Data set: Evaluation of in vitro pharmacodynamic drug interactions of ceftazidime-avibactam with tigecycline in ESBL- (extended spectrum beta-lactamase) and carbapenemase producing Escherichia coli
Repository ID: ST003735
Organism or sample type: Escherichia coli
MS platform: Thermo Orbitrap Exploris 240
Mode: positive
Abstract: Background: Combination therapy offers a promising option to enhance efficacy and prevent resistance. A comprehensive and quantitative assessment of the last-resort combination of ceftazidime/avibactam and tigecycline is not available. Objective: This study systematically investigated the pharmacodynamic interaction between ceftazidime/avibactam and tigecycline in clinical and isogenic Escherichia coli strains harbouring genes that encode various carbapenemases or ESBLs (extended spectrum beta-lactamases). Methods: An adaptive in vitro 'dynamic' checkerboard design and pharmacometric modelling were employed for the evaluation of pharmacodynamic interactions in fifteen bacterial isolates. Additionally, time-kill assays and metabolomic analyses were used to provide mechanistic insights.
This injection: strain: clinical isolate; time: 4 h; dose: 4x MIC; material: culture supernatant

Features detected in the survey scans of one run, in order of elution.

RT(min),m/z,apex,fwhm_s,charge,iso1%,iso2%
9.72,76.039,5.6e6,4,-,-,-
9.72,318.166,2.9e6,17,1,17,-
9.72,244.165,1.8e6,15,1,14,-
9.72,656.324,9.5e5,9,-,-,-
9.72,228.658,6.7e5,10,-,-,-
9.74,241.118,1.1e6,6,-,-,-
9.74,501.314,1.0e6,9,1,16,-
9.74,575.303,9.9e5,5,1,34,-
9.75,150.058,4.1e6,11,-,-,-
9.75,259.142,1.4e6,6,-,-,-
9.75,560.303,7.1e5,6,1,35,-
9.75,342.166,6.5e5,13,-,-,-
9.75,576.287,6.0e5,7,-,-,-
9.77,203.114,2.5e6,6,-,-,-
9.77,328.198,1.8e6,8,1,15,-
9.77,331.172,1.7e6,6,1,12,-
9.77,512.254,9.8e5,32,-,-,-
9.77,301.150,9.7e5,8,-,-,-
9.77,430.193,7.4e5,9,-,-,-
9.77,192.087,6.7e5,23,-,-,-
9.79,70.065,5.2e6,6,-,-,-
9.79,206.102,1.4e6,8,-,-,-
9.79,311.135,8.5e5,7,-,-,-
9.79,228.417,5.4e5,17,-,-,-
9.80,357.188,2.7e6,7,1,16,-
9.80,269.151,9.3e5,11,-,-,-
9.80,404.193,5.4e5,10,-,-,-
9.82,287.171,4.1e6,11,1,14,-
9.82,511.251,3.5e6,40,-,-,-
9.82,288.203,3.3e6,8,1,14,-
9.82,536.318,1.6e6,8,1,29,-
9.82,274.140,1.1e6,10,1,13,-
9.82,243.145,1.0e6,16,-,-,-
9.82,193.630,9.3e5,6,2,42,-
9.82,427.182,8.1e5,7,-,-,-
9.82,630.308,6.9e5,7,-,-,-
9.83,90.055,5.1e6,7,-,-,-
9.83,203.103,2.4e6,7,1,12,-
9.83,303.166,1.8e6,8,1,18,-
9.83,386.253,1.1e6,10,-,-,-
9.83,129.066,8.1e5,7,-,-,-
9.85,70.065,5.1e6,8,-,-,-
9.85,246.145,2.4e6,10,1,18,-
9.85,304.150,1.6e6,7,1,18,-
9.85,626.313,1.3e6,14,1,29,-
9.85,617.361,9.9e5,9,1,28,-
9.86,598.319,1.1e6,11,1,30,-
9.88,90.055,5.6e6,4,-,-,-
9.88,265.085,3.2e6,7,1,11,6
9.88,465.201,2.8e6,8,1,22,-
9.88,616.293,1.6e6,8,1,41,-
9.88,275.124,9.3e5,10,-,-,-
9.88,74.060,6.2e5,6,-,-,-
9.88,486.255,5.4e5,11,-,-,-
9.89,274.176,1.2e6,9,-,-,-
9.89,410.192,6.7e5,9,1,27,-
9.91,150.058,4.1e6,6,-,-,-
9.91,298.187,2.1e6,11,1,15,-
9.91,370.158,1.2e6,8,1,26,-
9.91,459.245,5.3e5,13,-,-,-
9.93,376.171,3.7e6,6,1,14,-
9.93,473.188,7.8e5,12,1,22,-
9.93,287.135,6.3e5,8,-,-,-
9.93,274.187,6.2e5,10,-,-,-
9.94,233.113,4.3e6,8,1,10,-
9.94,483.256,1.9e6,11,1,28,-
9.94,287.148,1.3e6,8,-,-,-
9.94,175.108,1.1e6,14,1,13,-
9.96,86.096,5.4e6,52,-,-,-
9.96,390.187,3.4e6,7,1,18,-
9.96,468.209,1.9e6,7,1,19,-
9.96,269.168,1.2e6,7,-,-,-
9.96,437.250,1.2e6,8,1,27,-
9.96,161.092,1.2e6,11,-,-,-
9.96,488.308,9.3e5,9,1,25,-
9.96,325.150,5.5e5,7,-,-,-
9.97,118.086,6.2e6,7,-,-,-
9.97,186.124,4.4e6,10,2,20,-
9.97,76.039,3.0e6,6,-,-,-
9.97,408.176,2.1e6,6,1,20,-
9.99,269.173,5.3e5,12,2,50,-
10.00,423.260,5.7e6,15,1,23,-
10.00,90.055,5.6e6,7,-,-,-
10.02,104.070,4.9e6,11,-,-,-
10.02,260.197,8.9e5,24,-,-,-
10.02,594.298,7.2e5,8,1,33,-
10.03,170.092,1.7e6,17,1,10,-
10.03,284.171,1.6e6,9,1,18,10
10.03,247.120,1.1e6,6,-,-,-
10.03,258.156,7.3e5,9,-,-,-
10.03,122.078,5.7e5,31,-,-,-
10.05,72.081,5.2e6,29,-,-,-
10.05,269.111,3.5e6,7,1,12,-
10.05,148.060,2.5e6,6,1,7,-
10.05,76.039,2.3e6,17,-,-,-
10.05,229.118,9.1e5,7,-,-,-
10.05,533.232,6.9e5,26,-,-,-
10.05,285.084,6.4e5,7,-,-,-
10.05,674.407,5.4e5,7,1,51,-
10.06,493.250,5.6e6,6,1,21,6
10.06,72.079,1.2e6,6,-,-,-
10.06,580.282,1.2e6,6,1,30,-
10.06,515.232,6.8e5,6,1,24,-
10.08,334.161,4.0e6,7,1,15,-
10.08,446.297,3.4e6,9,1,20,-
10.08,248.126,1.6e6,7,-,-,-
10.08,582.288,9.1e5,16,1,31,-
10.08,356.143,7.4e5,6,-,-,-
10.09,269.113,2.8e6,5,1,14,-
10.09,475.240,2.4e6,16,1,26,-
10.09,190.119,2.4e6,7,1,7,-
10.09,471.219,5.6e5,8,1,19,52
10.11,104.071,4.4e6,6,-,-,-
10.11,624.298,7.6e5,15,1,34,-
10.11,244.166,6.6e5,8,-,-,-
10.13,414.209,1.2e6,7,1,19,-
10.13,291.097,8.9e5,10,-,-,-
10.13,256.142,5.4e5,7,-,-,-
10.14,90.055,4.8e6,7,-,-,-
10.14,458.297,6.8e5,10,1,21,-
10.14,398.169,6.5e5,8,-,-,-
10.14,74.060,6.1e5,25,-,-,-
10.16,751.372,1.2e6,8,1,41,13
10.16,304.150,6.3e5,8,-,-,-
10.17,388.135,1.0e6,6,1,22,-
10.17,437.251,5.6e5,9,-,-,-
10.19,179.128,2.7e6,6,2,14,-
10.19,106.050,1.9e6,7,-,-,-
10.19,191.103,1.6e6,9,1,9,-
10.19,358.247,8.5e5,8,-,-,-
10.19,110.057,8.4e5,7,-,-,-
10.19,60.044,5.9e5,9,-,-,-
10.20,345.249,2.3e6,8,1,21,-
10.20,587.260,1.4e6,7,1,24,-
10.20,561.798,1.2e6,11,-,-,-
10.20,681.319,7.0e5,8,1,31,-
10.20,410.156,6.8e5,6,-,-,-
10.22,568.272,4.6e6,15,1,26,-
10.22,150.058,4.4e6,30,-,-,-
10.22,90.055,4.2e6,5,-,-,-
10.22,270.181,3.5e6,11,1,15,-
10.22,457.240,1.8e6,10,1,29,-
10.22,269.170,1.8e6,16,-,-,-
10.22,513.314,6.1e5,7,-,-,-
10.22,590.254,5.3e5,13,1,36,-
10.23,291.143,2.3e6,16,1,16,-
10.23,269.173,9.4e5,12,-,-,-
10.23,112.087,7.8e5,20,-,-,-
10.23,354.213,7.6e5,11,1,19,-
10.23,608.267,5.4e5,8,1,44,-
10.25,90.055,4.3e6,14,-,-,-
10.25,346.054,1.5e6,6,-,-,-
10.25,167.089,8.9e5,111,-,-,-
10.25,562.300,7.7e5,11,-,-,-
10.26,269.220,5.3e5,7,-,-,-
10.28,390.187,2.5e6,7,1,17,-
10.28,110.071,5.6e5,14,-,-,-
10.29,272.135,4.2e6,7,1,12,-
10.29,270.158,3.2e6,14,1,7,-
10.29,156.077,2.8e6,13,-,-,-
10.29,67.291,5.7e5,15,-,-,-
10.31,251.150,3.1e6,20,1,16,-
10.31,555.229,1.3e6,7,1,32,-
10.31,412.184,9.7e5,11,1,16,-
10.31,331.161,8.9e5,10,-,-,-
10.31,568.260,8.3e5,6,-,-,-
10.31,329.182,6.9e5,15,-,-,-
10.31,333.105,5.3e5,7,-,-,-
10.33,516.314,2.0e6,9,1,23,-
10.33,513.266,6.3e5,8,-,-,-
10.33,269.144,5.8e5,11,-,-,-
10.34,70.065,5.2e6,61,-,-,-
10.34,502.250,4.1e6,6,1,22,-
10.34,578.266,2.5e6,7,1,31,-
10.34,70.064,2.0e6,8,-,-,-
10.34,246.110,2.0e6,8,-,-,-
10.34,267.095,1.4e6,8,-,-,-
10.34,755.355,1.4e6,9,1,34,12
10.34,515.282,1.4e6,8,1,35,-
10.34,591.298,1.1e6,6,1,24,-
10.34,356.143,7.7e5,8,-,-,-
10.34,61.279,6.7e5,7,-,-,-
10.36,489.219,3.0e6,6,1,20,-
10.36,536.307,1.1e6,8,1,32,-
10.36,148.060,5.8e5,9,-,-,-
10.36,403.219,5.5e5,15,-,-,-
10.37,343.172,6.3e5,9,-,-,-
10.40,118.086,5.9e6,19,-,-,-
10.40,475.239,1.4e6,7,1,24,-
10.40,604.282,9.6e5,13,1,24,-
10.40,428.210,9.3e5,9,2,52,-
10.40,322.173,7.3e5,7,-,-,-
10.40,420.185,5.6e5,14,-,-,-
10.42,256.165,3.1e6,7,1,13,-
10.42,525.339,2.6e6,27,1,28,-
10.42,361.172,8.7e5,6,-,-,-
10.42,199.082,7.9e5,7,-,-,-
10.42,409.256,6.7e5,7,1,24,-
10.44,323.184,1.5e6,7,-,-,-
10.44,318.166,9.8e5,8,1,18,-
